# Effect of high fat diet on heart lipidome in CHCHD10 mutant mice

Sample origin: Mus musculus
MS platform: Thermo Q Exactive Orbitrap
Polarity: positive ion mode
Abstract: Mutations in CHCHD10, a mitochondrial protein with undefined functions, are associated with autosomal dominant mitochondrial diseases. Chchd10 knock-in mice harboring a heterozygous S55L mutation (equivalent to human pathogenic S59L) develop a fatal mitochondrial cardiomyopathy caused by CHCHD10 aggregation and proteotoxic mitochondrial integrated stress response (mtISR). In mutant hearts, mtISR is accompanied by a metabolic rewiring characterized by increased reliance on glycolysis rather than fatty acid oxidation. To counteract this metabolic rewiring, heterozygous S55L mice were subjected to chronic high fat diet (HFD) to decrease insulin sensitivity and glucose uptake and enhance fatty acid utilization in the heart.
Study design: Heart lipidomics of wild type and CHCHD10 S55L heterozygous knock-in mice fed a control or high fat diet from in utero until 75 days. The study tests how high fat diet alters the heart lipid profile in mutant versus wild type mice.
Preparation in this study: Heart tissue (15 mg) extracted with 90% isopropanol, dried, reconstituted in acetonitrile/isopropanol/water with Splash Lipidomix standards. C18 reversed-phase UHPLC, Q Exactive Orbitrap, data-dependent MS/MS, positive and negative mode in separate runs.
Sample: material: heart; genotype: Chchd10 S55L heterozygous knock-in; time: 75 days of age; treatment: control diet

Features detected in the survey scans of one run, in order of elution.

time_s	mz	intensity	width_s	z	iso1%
1373	794.6193	5.8e5	7	-	-
1373	900.7657	4.7e5	13	-	-
1373	962.7819	4.5e5	13	1	59
1373	848.7340	4.0e5	23	-	-
1373	878.7805	3.3e5	7	-	-
1374	696.6856	1.3e6	10	1	43
1374	589.5188	4.4e5	9	-	-
1374	904.7958	4.4e5	8	1	59
1374	586.5401	3.6e5	21	-	-
1374	565.5669	3.3e5	9	-	-
1374	589.4828	3.2e5	12	-	-
1375	646.6488	2.1e6	9	1	49
1375	684.6132	1.9e6	12	1	54
1375	962.8356	1.2e6	19	1	63
1375	892.7195	1.1e6	8	1	86
1375	1034.8131	6.5e5	7	-	-
1375	637.5586	6.2e5	14	-	-
1375	726.6959	3.8e5	8	-	-
1376	1068.3486	4.9e6	8	1	96
1376	736.6442	4.3e6	8	1	55
1376	664.6596	3.5e6	8	1	49
1376	710.6290	3.0e6	9	1	47
1376	936.8196	2.4e6	20	1	60
1376	615.5343	1.1e6	20	1	39
1376	532.4110	1.0e6	68	-	-
1376	782.6444	8.7e5	6	1	66
1376	1004.8045	5.9e5	6	1	71
1376	708.6487	5.4e5	14	1	50
1376	737.0576	5.3e5	22	1	49
1376	653.5483	4.8e5	10	-	-
1376	932.8276	4.1e5	5	-	-
1376	975.8772	3.3e5	17	-	-
1376	1182.9248	3.3e5	5	-	-
1376	924.7738	3.2e5	7	-	-
1377	762.6602	2.8e6	8	1	54
1377	958.8447	1.9e6	13	1	72
1377	367.3357	1.5e6	12	1	24
1377	999.8773	1.2e6	15	-	-
1377	984.8587	1.1e6	12	1	83
1377	622.6493	8.5e5	8	1	59
1377	1187.7518	7.6e5	5	-	-
1377	964.7958	4.5e5	9	-	-
1377	713.6433	4.4e5	7	-	-
1377	948.8561	4.2e5	9	-	-
1377	1121.9969	3.9e5	8	-	-
1377	955.8025	3.0e5	7	-	-
1377	664.9450	2.9e5	9	-	-
1379	269.2261	3.0e6	7	1	17
1379	549.4875	1.6e6	9	1	32
1379	810.7180	1.1e6	14	1	57
1379	636.5553	1.1e6	20	-	-
1379	615.4975	4.8e5	13	-	-
1379	1002.9098	4.6e5	7	-	-
1379	837.6187	4.6e5	5	-	-
1379	661.9511	4.3e5	9	-	-
1379	1189.7641	3.9e5	13	-	-
1379	838.6322	3.3e5	6	-	-
1379	570.4574	3.1e5	9	-	-
1380	857.7568	4.1e6	11	1	63
1380	809.4909	4.0e6	7	1	52
1380	788.6153	3.6e6	8	-	-
1380	866.7792	3.5e6	12	1	56
1380	972.8577	3.1e6	13	1	67
1380	782.5697	2.9e6	5	-	-
1380	722.6646	1.7e6	7	1	58
1380	636.7015	1.3e6	6	-	-
1380	1042.8194	1.2e6	7	1	68
1380	944.8271	1.1e6	14	-	-
1380	768.5524	1.1e6	8	1	45
1380	551.5037	1.0e6	13	1	41
1380	980.8032	8.8e5	4	-	-
1380	933.8306	6.4e5	7	-	-
1380	976.8898	6.1e5	7	-	-
1380	969.8350	5.8e5	9	-	-
1380	826.7120	5.3e5	7	1	52
1380	790.6247	4.8e5	5	-	-
1380	776.5572	4.3e5	8	-	-
1380	794.5671	4.2e5	4	-	-
1381	835.6026	4.2e6	7	-	-
1381	883.7739	3.9e6	11	1	65
1381	787.6667	3.7e6	6	-	-
1381	785.5885	3.6e6	6	-	-
1381	788.6745	3.0e6	20	1	52
1381	836.7317	2.4e6	21	1	58
1381	846.7248	1.9e6	15	-	-
1381	605.5418	1.6e6	7	-	-
1381	940.7949	1.3e6	32	-	-
1381	835.4864	1.0e6	17	-	-
1381	895.8072	9.3e5	7	-	-
1381	876.7632	4.3e5	14	-	-
1382	453.2997	1.4e6	9	-	-
1382	611.5549	1.3e6	7	-	-
1382	696.6500	1.1e6	11	-	-
1382	866.7069	8.1e5	12	-	-
1382	251.1275	4.0e5	9	-	-
1383	441.2995	6.4e6	9	1	45
1383	575.4088	4.0e6	7	1	41
1383	1143.3663	3.4e6	7	1	76
1383	727.5659	3.2e6	6	1	39
1383	331.1900	3.0e6	9	1	15
1383	685.5192	2.8e6	9	-	-
1383	481.3308	2.7e6	8	1	40
1383	631.4714	2.4e6	8	1	51
1383	495.3465	2.4e6	7	1	16
1383	439.2839	2.3e6	7	-	-
1383	599.5531	2.3e6	9	-	-
1383	823.6579	2.0e6	7	1	75
1383	563.4093	2.0e6	9	1	25
1383	589.4253	2.0e6	8	-	-
1383	600.5579	2.0e6	9	-	-
1383	549.3935	1.9e6	9	1	31
1383	413.2681	1.6e6	6	-	-
1383	463.4292	1.4e6	8	-	-
1383	259.2416	1.3e6	7	-	-
1383	313.2886	1.2e6	8	-	-
1383	299.2730	1.2e6	5	-	-
1383	643.4721	1.1e6	8	-	-
1383	345.2057	5.4e5	8	-	-
1383	339.3044	4.7e5	8	-	-
1383	666.6736	3.7e5	9	-	-
1384	699.5345	6.1e6	9	1	35
1384	777.6179	5.7e6	8	1	52
1384	763.6017	4.7e6	9	1	65
1384	841.6865	4.5e6	12	-	-
1384	739.5658	4.3e6	8	1	53
1384	507.3465	3.6e6	8	1	29
1384	833.5843	3.4e6	9	-	-
1384	838.6679	3.2e6	8	-	-
1384	373.2367	3.1e6	9	-	-
1384	387.2524	3.0e6	7	1	17
1384	617.4554	2.7e6	8	1	47
1384	1142.3666	2.7e6	8	-	-
1384	327.3042	2.4e6	8	1	22
1384	545.5079	2.4e6	7	1	35
1384	477.4453	2.2e6	6	-	-
1384	521.3624	2.1e6	6	1	40
1384	813.5548	1.9e6	5	-	-
1384	465.4452	1.7e6	7	-	-
1384	427.2840	1.7e6	8	-	-
1384	781.6117	1.6e6	5	1	63
1384	657.4872	1.5e6	7	-	-
1384	813.7598	1.5e6	9	-	-
1384	319.1899	1.4e6	8	-	-
1384	273.2572	1.2e6	7	-	-
1384	263.1274	1.1e6	7	-	-
1384	469.3317	7.1e5	9	-	-
1384	407.3668	6.3e5	8	-	-
1384	435.3980	5.8e5	9	-	-
1384	355.3353	5.4e5	9	-	-
1384	826.6692	5.3e5	12	-	-
1384	353.3198	4.8e5	8	-	-
1384	751.5604	4.3e5	25	-	-
1386	585.5393	1.8e6	7	-	-
1386	395.3668	1.8e6	8	-	-
1386	341.3200	1.8e6	8	-	-
1386	409.3823	1.6e6	7	1	37
1386	381.3511	1.3e6	8	-	-
1386	740.7135	1.2e6	7	-	-
1386	710.7013	1.1e6	7	-	-
1386	475.4297	1.1e6	9	-	-
1386	401.2689	9.1e5	8	-	-
1386	725.5481	8.5e5	8	-	-
1386	371.2213	5.7e5	7	-	-
1386	731.5743	5.3e5	9	-	-
1386	271.2417	5.1e5	8	-	-
1387	678.6761	1.4e6	6	-	-
1387	686.5220	1.2e6	9	-	-
1387	660.6651	1.0e6	6	-	-
1387	537.3933	9.7e5	9	-	-
1387	750.6598	9.4e5	11	-	-
1387	381.2418	8.9e5	8	-	-
1387	687.5326	8.8e5	9	-	-
1387	355.2260	7.8e5	9	-	-
1388	828.6843	5.9e6	8	1	60
1388	865.7100	1.5e6	11	-	-
1388	819.6153	1.4e6	12	-	-
1388	938.7795	1.2e6	26	1	59
1388	636.6642	1.1e6	6	-	-
1388	847.7340	1.0e6	16	1	52
1388	369.3513	9.3e5	22	-	-
1388	960.8190	7.0e5	7	-	-
1388	285.2572	6.8e5	9	-	-
1388	663.5719	6.5e5	5	-	-
1389	1056.8343	3.5e6	9	1	84
1389	950.7328	9.4e5	11	-	-
1389	724.6439	8.3e5	7	-	-
1389	876.7633	7.6e5	8	-	-
1389	824.7322	6.7e5	11	-	-
1389	619.6020	5.7e5	8	-	-
1390	383.3303	4.3e6	8	1	34
1390	873.7521	3.6e6	17	1	65
1390	835.4864	5.5e5	6	-	-
1390	850.7475	3.7e5	12	-	-
1390	652.5362	3.6e5	6	-	-
1392	899.7680	4.3e6	18	1	70
1392	974.8731	3.4e6	17	1	56
1392	648.7374	2.4e6	9	1	63
1392	960.8599	2.1e6	17	1	73
1392	994.8198	1.2e6	9	1	71
1392	838.6937	8.9e5	9	-	-
